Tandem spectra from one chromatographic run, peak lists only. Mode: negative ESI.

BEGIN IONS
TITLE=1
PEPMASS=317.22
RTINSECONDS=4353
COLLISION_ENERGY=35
299.2451 100
END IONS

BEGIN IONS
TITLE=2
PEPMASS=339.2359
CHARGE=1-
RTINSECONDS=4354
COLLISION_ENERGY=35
321.2197 100
182.9673 35
323.2203 12
295.2231 8
322.1695 7
183.7748 6
276.8549 5
296.0273 5
243.8915 4
253.2275 4
293.0391 3
309.0399 3
245.2997 3
236.9408 2
END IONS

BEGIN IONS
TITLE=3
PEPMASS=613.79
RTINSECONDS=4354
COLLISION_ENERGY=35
567.3309 100
555.3381 58
513.0320 45
577.0883 44
569.2715 42
542.0430 38
556.2963 33
327.2812 32
367.9904 31
530.4413 28
570.5797 26
529.8200 25
551.1300 23
429.0065 22
END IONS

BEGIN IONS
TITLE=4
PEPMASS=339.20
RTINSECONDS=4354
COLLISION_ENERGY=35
321.2381 100
323.3124 22
183.0457 22
184.0046 9
295.0708 4
292.9637 3
249.2971 3
252.8982 3
321.9025 3
239.2402 3
302.9583 2
184.9303 2
END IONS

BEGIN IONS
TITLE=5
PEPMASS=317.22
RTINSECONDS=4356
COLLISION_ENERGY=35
299.2553 100
301.2233 3
END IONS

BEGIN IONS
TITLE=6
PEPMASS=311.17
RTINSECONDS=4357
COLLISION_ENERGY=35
183.0287 100
293.2824 75
267.1185 22
249.2267 18
183.9825 11
197.0648 11
292.6771 11
247.2116 10
227.1757 9
265.1607 7
197.9563 6
253.2466 6
275.2697 6
170.0579 6
END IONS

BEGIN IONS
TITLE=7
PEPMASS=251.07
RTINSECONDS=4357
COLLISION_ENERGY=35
214.9825 100
206.9787 72
209.1370 49
233.2804 43
160.9942 36
221.1378 30
169.0640 17
219.8953 15
234.8786 15
223.2049 12
176.9829 10
192.9483 8
109.9809 7
125.0077 7
END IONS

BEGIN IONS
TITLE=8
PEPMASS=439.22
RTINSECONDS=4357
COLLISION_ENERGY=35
393.1225 100
403.1829 84
395.8590 60
381.0188 39
395.0965 32
309.0526 19
380.1674 19
371.3715 14
433.1437 14
422.3949 13
326.9469 11
263.2246 10
283.2132 10
394.2421 9
END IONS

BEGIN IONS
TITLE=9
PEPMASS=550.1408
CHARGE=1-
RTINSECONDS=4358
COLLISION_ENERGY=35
219.8816 100
454.2509 86
514.3323 79
513.7177 36
504.2841 11
449.1783 11
494.2554 10
532.1426 9
535.1969 9
402.4208 8
531.3340 8
166.9937 7
215.9001 7
420.3781 7
END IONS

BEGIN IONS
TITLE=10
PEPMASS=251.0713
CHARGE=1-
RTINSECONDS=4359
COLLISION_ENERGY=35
207.0211 100
209.2579 47
233.0920 37
214.9073 32
235.0739 22
208.2100 21
223.1387 21
125.0042 16
183.1406 11
178.9865 11
222.2438 10
145.8617 8
74.9252 8
162.9674 8
END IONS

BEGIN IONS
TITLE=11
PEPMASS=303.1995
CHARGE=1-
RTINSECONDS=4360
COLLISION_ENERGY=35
285.2875 100
287.3244 2
END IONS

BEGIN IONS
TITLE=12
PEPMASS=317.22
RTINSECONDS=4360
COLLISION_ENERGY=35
299.2562 100
270.9921 2
END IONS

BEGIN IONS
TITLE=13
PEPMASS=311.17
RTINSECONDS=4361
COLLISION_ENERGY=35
293.2127 100
182.9799 92
267.2919 21
184.0149 18
197.0881 14
264.9671 13
223.2499 9
197.9863 8
180.9935 7
169.2043 7
253.2402 6
170.0842 6
239.1055 6
291.3145 5
END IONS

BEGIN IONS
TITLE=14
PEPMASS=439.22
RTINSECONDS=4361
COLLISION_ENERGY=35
421.3773 100
395.0971 48
376.7015 46
401.0975 42
384.3666 38
393.1312 34
361.1962 32
371.1560 32
422.1148 30
403.3037 28
355.1472 26
364.3742 21
282.9595 21
409.2439 12
END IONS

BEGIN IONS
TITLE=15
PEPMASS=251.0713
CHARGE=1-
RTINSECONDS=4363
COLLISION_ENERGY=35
251.0750 100
206.9955 15
223.2356 12
208.2216 9
224.1505 4
221.1000 3
125.1073 2
214.9422 2
193.1556 2
236.1943 2
96.9067 1
209.2027 1
182.9894 1
195.2445 1
END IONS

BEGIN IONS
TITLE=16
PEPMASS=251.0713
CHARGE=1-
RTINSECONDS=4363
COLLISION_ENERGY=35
207.1667 100
208.1552 88
223.1043 82
222.0581 54
209.0616 29
195.1357 29
223.9579 25
216.8761 20
181.1925 17
110.9991 16
125.0614 16
214.9949 16
173.9358 12
210.1578 12
END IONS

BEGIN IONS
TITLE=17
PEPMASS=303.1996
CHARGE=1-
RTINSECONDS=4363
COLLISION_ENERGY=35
285.2325 100
END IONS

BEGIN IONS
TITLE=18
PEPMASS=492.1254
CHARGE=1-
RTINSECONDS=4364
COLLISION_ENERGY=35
456.2022 100
454.2437 63
455.4274 23
445.4180 12
474.1982 8
475.5658 6
457.4084 6
343.2679 5
424.3952 5
293.2723 4
423.7814 3
463.9287 3
482.4394 2
393.3715 2
END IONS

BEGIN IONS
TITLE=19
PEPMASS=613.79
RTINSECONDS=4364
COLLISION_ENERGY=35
595.4100 100
554.4195 45
575.1126 41
577.2151 38
530.0527 28
539.9572 27
569.1821 26
529.4047 23
550.8365 20
397.3052 20
233.1080 20
567.2272 19
289.0300 19
284.0323 18
END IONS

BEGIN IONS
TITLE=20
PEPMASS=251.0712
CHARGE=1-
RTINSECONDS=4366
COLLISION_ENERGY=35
223.1660 100
207.1974 72
208.1476 53
222.0719 39
209.0634 31
224.1795 21
174.0636 8
225.0218 6
179.9994 4
195.0563 4
210.1241 4
117.0817 3
182.0817 3
193.0423 3
END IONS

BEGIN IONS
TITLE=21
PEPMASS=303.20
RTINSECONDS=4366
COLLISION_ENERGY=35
285.2452 100
287.2396 2
END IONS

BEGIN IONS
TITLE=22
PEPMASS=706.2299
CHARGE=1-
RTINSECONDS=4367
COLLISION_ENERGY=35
454.3457 100
455.4026 33
670.4973 26
668.3174 9
617.8757 6
609.3182 5
688.1330 4
621.5495 4
418.2728 4
350.2856 3
667.1891 3
453.0505 3
633.2905 3
478.7964 2
END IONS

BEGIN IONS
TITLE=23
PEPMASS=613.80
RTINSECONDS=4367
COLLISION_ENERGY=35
595.4354 100
577.2661 67
569.5024 45
596.0745 44
554.7964 32
486.1302 25
445.4904 19
497.0995 19
244.2295 12
521.2192 12
586.9384 11
399.1564 10
253.2895 9
566.5547 8
END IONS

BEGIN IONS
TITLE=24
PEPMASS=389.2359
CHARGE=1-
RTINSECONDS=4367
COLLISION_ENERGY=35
371.3391 100
247.0175 22
353.2332 19
342.8571 17
275.2452 17
289.3081 17
372.3320 16
357.4375 13
361.8505 12
345.9986 10
148.9621 10
304.9982 9
321.0804 9
344.8107 8
END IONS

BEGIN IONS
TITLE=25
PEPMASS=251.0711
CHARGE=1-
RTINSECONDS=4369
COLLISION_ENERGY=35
223.0424 100
207.0875 91
208.1011 61
221.9964 57
209.0938 38
224.0718 25
179.1422 17
206.1001 14
180.2034 13
193.0321 11
149.0209 11
104.9232 9
195.0232 9
210.0032 8
END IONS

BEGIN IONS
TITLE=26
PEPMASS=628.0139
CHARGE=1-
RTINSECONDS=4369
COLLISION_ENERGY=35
376.9908 100
610.1791 2
END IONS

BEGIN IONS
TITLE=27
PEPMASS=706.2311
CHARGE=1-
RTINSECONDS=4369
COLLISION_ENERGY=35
454.1812 100
455.3897 32
670.3687 27
674.6469 4
439.2993 4
669.2248 4
659.1888 3
452.3128 3
543.3026 3
608.5891 3
END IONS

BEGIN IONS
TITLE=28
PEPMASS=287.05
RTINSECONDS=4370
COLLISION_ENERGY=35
251.0936 100
269.1539 17
268.2241 2
END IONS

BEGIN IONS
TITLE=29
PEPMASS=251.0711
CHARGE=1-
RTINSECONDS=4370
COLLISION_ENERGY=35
224.1655 100
209.0897 91
207.9486 73
235.1801 54
223.1114 43
207.1934 23
216.8991 16
150.0509 14
237.0635 14
210.0401 13
214.8643 13
138.9884 13
233.2189 11
222.1029 11
END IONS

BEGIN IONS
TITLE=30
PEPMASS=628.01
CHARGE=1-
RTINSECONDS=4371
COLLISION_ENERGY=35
377.0277 100
375.0848 3
END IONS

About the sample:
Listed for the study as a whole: food metagenome, blank sample
Mass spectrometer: LTQ-FT (Thermo Fisher Scientific)
Run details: food: Yogurt; organism: food metagenome
Study: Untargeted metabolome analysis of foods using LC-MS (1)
